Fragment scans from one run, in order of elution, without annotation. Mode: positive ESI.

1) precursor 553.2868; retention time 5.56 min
195.0649 = 36
211.0610 = 44
333.0884 = 26
342.2099 = 26
343.1648 = 114
344.1691 = 41
358.1872 = 1000
359.1905 = 302
360.1918 = 68
396.2039 = 62
497.2252 = 23
534.2825 = 49
536.2908 = 164
537.2949 = 44
551.2814 = 191

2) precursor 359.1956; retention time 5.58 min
105.0417 = 39
110.9992 = 38
119.0607 = 28
133.0773 = 131
134.0831 = 33
138.9970 = 727
140.0008 = 77
140.9932 = 26
144.0693 = 26
146.0495 = 24
147.0572 = 62
149.0714 = 29
153.0141 = 355
154.0166 = 37
161.0752 = 189
162.0816 = 328
163.0847 = 41
167.0306 = 35
167.0691 = 65
179.0320 = 38
180.0421 = 52
181.0435 = 30
193.0500 = 110
195.0656 = 1000
196.0692 = 169
197.0622 = 42
343.1655 = 98
344.1732 = 28

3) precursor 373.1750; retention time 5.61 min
133.0764 = 79
134.0815 = 40
135.0555 = 45
138.9978 = 384
140.0017 = 43
147.0570 = 40
149.0725 = 159
150.0801 = 62
153.0145 = 318
154.0190 = 40
160.0657 = 50
161.0737 = 192
162.0826 = 278
167.0305 = 42
177.0696 = 125
178.0787 = 164
179.0859 = 135
180.0410 = 51
181.0474 = 78
191.0324 = 46
191.0886 = 45
193.0497 = 105
195.0651 = 1000
196.0681 = 124
209.0469 = 74
259.0647 = 45
358.1861 = 46
373.1748 = 343

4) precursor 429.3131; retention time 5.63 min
146.0592 = 28
171.0431 = 16
189.0209 = 13
311.2830 = 59
427.1451 = 106
427.2903 = 15
429.3137 = 1000

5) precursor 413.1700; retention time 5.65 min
84.0503 = 55
114.0659 = 49
119.0592 = 75
132.0777 = 652
133.0793 = 66
140.0460 = 37
150.0921 = 103
154.0291 = 40
207.0560 = 42
283.2519 = 56
311.2831 = 1000
312.2864 = 177
410.2818 = 43

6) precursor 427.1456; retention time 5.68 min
311.2839 = 1000
312.2876 = 207
427.1459 = 531

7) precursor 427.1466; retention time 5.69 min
311.2838 = 1000
312.2871 = 177
427.1464 = 261

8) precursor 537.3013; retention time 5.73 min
105.0045 = 9
195.0658 = 30
211.0624 = 77
212.0668 = 12
239.0921 = 11
254.1140 = 8
255.1230 = 13
285.0811 = 22
311.1912 = 15
311.2810 = 18
326.2143 = 26
341.1479 = 17
373.1748 = 28
422.2079 = 9
449.2109 = 10
464.2339 = 26
481.2374 = 67
482.2413 = 16
483.2373 = 13
497.2720 = 24
505.2714 = 12
520.2979 = 353
521.3014 = 137
522.2998 = 27
523.3035 = 9
534.3400 = 27
535.3323 = 17
537.3013 = 1000

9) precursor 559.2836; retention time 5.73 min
501.1973 = 35
559.2850 = 1000

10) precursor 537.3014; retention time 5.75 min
105.0052 = 19
179.0863 = 13
195.0649 = 42
211.0616 = 76
239.0897 = 12
253.1054 = 9
255.1266 = 19
285.0844 = 18
311.1928 = 11
311.2859 = 9
326.2152 = 19
327.2169 = 11
373.1756 = 35
374.1799 = 11
422.2125 = 12
449.2116 = 19
464.2327 = 17
481.2407 = 63
482.2424 = 22
483.2341 = 9
497.2741 = 11
505.2758 = 26
520.2976 = 359
521.3027 = 162
522.3042 = 35
534.3427 = 48
535.3420 = 23
537.3010 = 1000

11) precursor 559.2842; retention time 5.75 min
80.9149 = 33
501.2070 = 87
517.1976 = 30
556.3415 = 28
557.3400 = 28
557.3748 = 53
559.2837 = 1000

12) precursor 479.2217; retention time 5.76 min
105.0056 = 729
106.0087 = 66
133.0771 = 64
138.9978 = 257
140.0008 = 44
153.0144 = 183
161.0748 = 78
162.0818 = 91
163.0892 = 39
193.0507 = 40
195.0655 = 1000
196.0681 = 141
217.0520 = 28
227.0372 = 32
229.0705 = 104
230.0236 = 113
243.0337 = 54
245.0480 = 726
246.0514 = 115
247.0479 = 29
273.1187 = 34
301.1147 = 225
302.1153 = 55
329.1826 = 60
357.1795 = 50
364.1720 = 25
367.0881 = 37
423.1620 = 41

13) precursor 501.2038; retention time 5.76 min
105.0053 = 137
132.0757 = 32
150.0892 = 32
171.0440 = 32
177.0684 = 38
197.0594 = 39
311.2841 = 43
395.1592 = 156
396.1642 = 38
499.2809 = 48
501.2024 = 1000

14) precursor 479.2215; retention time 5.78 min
105.0050 = 884
106.0085 = 131
133.0766 = 74
138.9968 = 311
153.0148 = 196
153.0500 = 28
161.0748 = 119
162.0814 = 76
167.0323 = 30
193.0483 = 57
195.0655 = 1000
196.0695 = 132
197.0626 = 66
217.0491 = 55
227.0380 = 58
229.0691 = 67
230.0252 = 131
243.0327 = 33
245.0478 = 797
246.0515 = 148
247.0480 = 38
273.1191 = 38
301.1154 = 241
302.1202 = 65
329.1833 = 62
357.1800 = 39
364.1651 = 34
423.1541 = 44

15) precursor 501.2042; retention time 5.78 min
105.0060 = 165
207.0834 = 70
211.0593 = 49
217.0686 = 48
249.0935 = 53
395.1603 = 111
501.2029 = 1000

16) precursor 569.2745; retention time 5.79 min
149.0737 = 25
164.0987 = 20
165.0511 = 25
193.0482 = 31
195.0668 = 54
211.0618 = 75
212.0654 = 20
303.0784 = 72
304.0772 = 20
327.1686 = 21
331.0727 = 20
332.0786 = 18
349.0822 = 23
358.1865 = 36
360.1495 = 48
361.1544 = 20
373.1178 = 31
389.1526 = 45
405.1506 = 68
406.1569 = 18
496.2057 = 22
513.2114 = 109
514.2148 = 41
515.2062 = 17
523.1859 = 20
552.2689 = 41
553.2751 = 26
569.2745 = 1000

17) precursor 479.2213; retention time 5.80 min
105.0053 = 1000
106.0091 = 58
133.0785 = 39
138.9970 = 304
149.0745 = 24
153.0142 = 136
161.0736 = 85
162.0826 = 143
163.0880 = 30
167.0677 = 28
180.0400 = 30
193.0489 = 110
195.0654 = 986
196.0686 = 110
197.0599 = 37
217.0534 = 70
227.0365 = 42
229.0711 = 105
230.0251 = 95
243.0319 = 30
245.0480 = 729
246.0519 = 85
273.1231 = 23
301.1154 = 217
302.1175 = 51
329.1826 = 47
357.1748 = 33
423.1534 = 32

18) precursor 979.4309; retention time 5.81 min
327.1332 = 26
407.2693 = 21
409.2823 = 54
497.2725 = 28
501.2042 = 1000
502.2082 = 393
503.2052 = 117
511.2827 = 29

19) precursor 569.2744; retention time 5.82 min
149.0713 = 38
164.0998 = 19
165.0511 = 24
193.0478 = 27
195.0663 = 43
204.1324 = 12
211.0610 = 58
303.0759 = 72
304.0788 = 17
327.1638 = 16
331.0760 = 16
332.0792 = 28
333.0868 = 13
349.0801 = 21
358.1879 = 30
360.1489 = 36
373.1235 = 36
389.1517 = 53
390.1515 = 12
405.1493 = 49
406.1510 = 24
513.2116 = 100
514.2151 = 52
515.2100 = 16
552.2736 = 75
553.2717 = 24
554.2771 = 16
569.2734 = 1000

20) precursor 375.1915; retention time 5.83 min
119.0590 = 224
133.0786 = 134
138.9965 = 225
145.0775 = 261
147.0596 = 144
153.0148 = 212
160.0672 = 82
161.0733 = 106
162.0813 = 204
165.0522 = 148
181.0485 = 170
191.0905 = 78
193.0493 = 208
195.0651 = 384
196.0701 = 81
211.0612 = 200
230.0258 = 120
243.0341 = 161
245.0479 = 1000
246.0505 = 135
299.0957 = 87
301.1146 = 636
302.1147 = 156
342.1547 = 184
343.1641 = 198
358.1900 = 232
359.1950 = 114
375.1902 = 504

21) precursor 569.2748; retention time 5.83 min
149.0685 = 21
164.1003 = 39
165.0535 = 32
193.0477 = 39
195.0663 = 47
211.0612 = 81
234.0547 = 32
287.0977 = 22
300.1125 = 21
303.0779 = 95
304.0871 = 27
327.1663 = 41
332.0814 = 23
349.0810 = 38
358.1872 = 39
360.1460 = 52
361.1502 = 28
389.1525 = 68
390.1571 = 23
391.1507 = 22
405.1487 = 59
406.1496 = 39
513.2100 = 125
514.2074 = 25
552.2741 = 67
553.2838 = 23
566.3645 = 22
569.2747 = 1000

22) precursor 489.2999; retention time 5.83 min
91.0249 = 32
93.0402 = 156
94.0426 = 39
119.0590 = 99
121.0756 = 23
147.0567 = 44
154.9927 = 43
165.0704 = 302
166.0705 = 49
195.0659 = 95
196.0686 = 24
211.0609 = 1000
212.0668 = 86
213.0575 = 53
305.1519 = 24
377.1705 = 28
397.1713 = 30
462.3106 = 25
487.3564 = 607
489.2935 = 48

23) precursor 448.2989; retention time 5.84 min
336.1679 = 130
337.1704 = 20
338.1874 = 33
350.1858 = 33
445.2719 = 18
445.3307 = 60
448.2988 = 1000

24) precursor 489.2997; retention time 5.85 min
91.0241 = 25
93.0400 = 104
94.0419 = 20
105.0430 = 22
119.0598 = 119
123.0178 = 29
147.0565 = 76
149.0738 = 26
154.9938 = 44
165.0695 = 361
166.0737 = 42
177.1077 = 43
195.0646 = 57
211.0618 = 1000
212.0647 = 149
213.0605 = 37
305.1440 = 30
379.1633 = 25
462.3151 = 27
487.3576 = 462

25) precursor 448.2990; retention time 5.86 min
115.0120 = 16
171.0464 = 22
224.0368 = 17
319.1399 = 23
336.1704 = 166
337.1730 = 34
338.1861 = 55
350.1886 = 48
375.1915 = 27
445.3387 = 109
448.2975 = 1000

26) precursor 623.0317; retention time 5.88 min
269.9239 = 38
289.9313 = 77
291.9277 = 44
329.9472 = 42
331.9438 = 128
333.9400 = 40
351.9515 = 86
353.9456 = 56
373.9559 = 41
393.9634 = 210
395.9596 = 42
413.9715 = 148
415.9683 = 140
455.9837 = 211
457.9786 = 62
475.9904 = 211
477.9856 = 385
540.0042 = 1000
541.0072 = 93
558.0140 = 340
623.0317 = 925

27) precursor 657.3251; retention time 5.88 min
105.0051 = 198
106.0087 = 22
154.9931 = 15
171.0409 = 5
211.0619 = 74
212.0680 = 12
493.2014 = 12
535.2908 = 15
536.2932 = 6
601.2592 = 45
602.2641 = 18
603.2650 = 7
640.3231 = 58
641.3247 = 31
642.3286 = 10
657.3258 = 1000

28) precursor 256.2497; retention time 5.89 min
88.0445 = 71
89.0487 = 42
102.0616 = 123
116.0844 = 44
148.9873 = 47
256.2491 = 1000

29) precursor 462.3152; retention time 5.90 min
220.0425 = 5
238.0553 = 13
282.1552 = 6
333.1605 = 11
350.1852 = 146
351.1908 = 29
352.2006 = 28
353.2017 = 6
460.3028 = 9
462.3146 = 1000

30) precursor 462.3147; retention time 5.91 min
220.0432 = 7
238.0509 = 14
333.1572 = 15
350.1851 = 168
351.1906 = 34
352.2002 = 26
462.3144 = 1000

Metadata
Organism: Micrococcus sp.
Mass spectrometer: impact HD
Extract: SPE HLB, 100% MeOH elution
Setting: human skin isolate
Medium: TSB
Material: culture extract of skin isolate
Project: Human Skin Microbiome Isolates
Keywords: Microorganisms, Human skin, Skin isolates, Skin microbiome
